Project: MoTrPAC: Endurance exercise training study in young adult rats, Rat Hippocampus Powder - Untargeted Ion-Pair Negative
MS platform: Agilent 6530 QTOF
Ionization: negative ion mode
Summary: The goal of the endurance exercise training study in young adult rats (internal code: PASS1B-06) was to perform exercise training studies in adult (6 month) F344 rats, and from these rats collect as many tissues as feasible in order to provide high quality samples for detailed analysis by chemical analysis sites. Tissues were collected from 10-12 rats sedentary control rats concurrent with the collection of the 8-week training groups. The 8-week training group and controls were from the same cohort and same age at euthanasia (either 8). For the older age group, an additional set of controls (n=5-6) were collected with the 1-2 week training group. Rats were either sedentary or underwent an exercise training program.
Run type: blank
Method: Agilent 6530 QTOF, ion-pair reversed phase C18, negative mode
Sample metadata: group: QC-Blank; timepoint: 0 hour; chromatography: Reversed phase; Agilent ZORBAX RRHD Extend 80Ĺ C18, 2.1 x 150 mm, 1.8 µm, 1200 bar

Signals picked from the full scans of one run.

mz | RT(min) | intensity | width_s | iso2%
848.566 | 17.18 | 7.9e2 | 10 | -
784.557 | 17.18 | 7.0e2 | 8 | -
751.541 | 17.20 | 1.0e3 | 9 | -
1063.024 | 17.22 | 1.4e3 | 13 | -
1074.015 | 17.22 | 9.8e2 | 12 | -
352.244 | 17.22 | 9.7e2 | 6 | -
741.646 | 17.22 | 8.0e2 | 22 | -
842.559 | 17.22 | 7.2e2 | 12 | -
495.299 | 17.23 | 1.3e3 | 43 | -
998.745 | 17.23 | 9.4e2 | 67 | -
771.899 | 17.23 | 7.6e2 | 43 | -
780.822 | 17.23 | 7.4e2 | 21 | -
802.992 | 17.25 | 7.8e2 | 11 | -
841.571 | 17.25 | 7.3e2 | 23 | -
473.006 | 17.27 | 1.3e3 | 6 | -
780.558 | 17.27 | 1.1e3 | 36 | -
812.000 | 17.27 | 8.8e2 | 41 | -
132.924 | 17.27 | 8.6e2 | 16 | -
863.545 | 17.27 | 8.0e2 | 16 | -
925.575 | 17.27 | 7.9e2 | 14 | -
798.544 | 17.27 | 7.5e2 | 6 | -
851.539 | 17.28 | 1.6e3 | 23 | -
745.616 | 17.28 | 9.1e2 | 11 | -
495.139 | 17.28 | 8.4e2 | 17 | -
859.547 | 17.28 | 8.1e2 | 22 | -
856.571 | 17.28 | 7.4e2 | 16 | -
310.972 | 17.28 | 7.1e2 | 13 | -
747.569 | 17.30 | 1.4e3 | 13 | -
705.588 | 17.30 | 8.9e2 | 9 | -
256.236 | 17.30 | 8.7e2 | 14 | -
470.032 | 17.30 | 7.7e2 | 14 | -
932.500 | 17.32 | 9.1e2 | 7 | -
799.766 | 17.32 | 8.1e2 | 20 | -
912.765 | 17.32 | 8.0e2 | 5 | -
1063.522 | 17.32 | 7.8e2 | 7 | -
919.566 | 17.32 | 7.2e2 | 8 | -
743.812 | 17.32 | 7.0e2 | 28 | -
916.597 | 17.33 | 8.0e2 | 24 | -
795.559 | 17.33 | 7.4e2 | 11 | -
747.612 | 17.35 | 1.4e3 | 13 | -
817.578 | 17.35 | 1.2e3 | 40 | -
669.445 | 17.35 | 8.0e2 | 22 | -
777.587 | 17.35 | 7.6e2 | 11 | -
749.606 | 17.35 | 7.4e2 | 8 | -
414.329 | 17.35 | 7.2e2 | 10 | -
793.583 | 17.37 | 1.3e3 | 13 | -
794.574 | 17.37 | 1.1e3 | 8 | -
741.638 | 17.37 | 1.0e3 | 7 | -
874.570 | 17.37 | 9.1e2 | 11 | -
848.522 | 17.37 | 9.0e2 | 22 | -
407.186 | 17.38 | 9.2e2 | 18 | -
580.118 | 17.38 | 9.0e2 | 24 | -
848.559 | 17.38 | 8.8e2 | 5 | -
978.592 | 17.38 | 7.3e2 | 22 | -
1039.021 | 17.38 | 7.1e2 | 9 | -
835.520 | 17.40 | 9.4e2 | 9 | -
851.544 | 17.43 | 1.7e3 | 8 | -
825.603 | 17.43 | 1.1e3 | 62 | -
349.985 | 17.43 | 8.3e2 | 7 | -
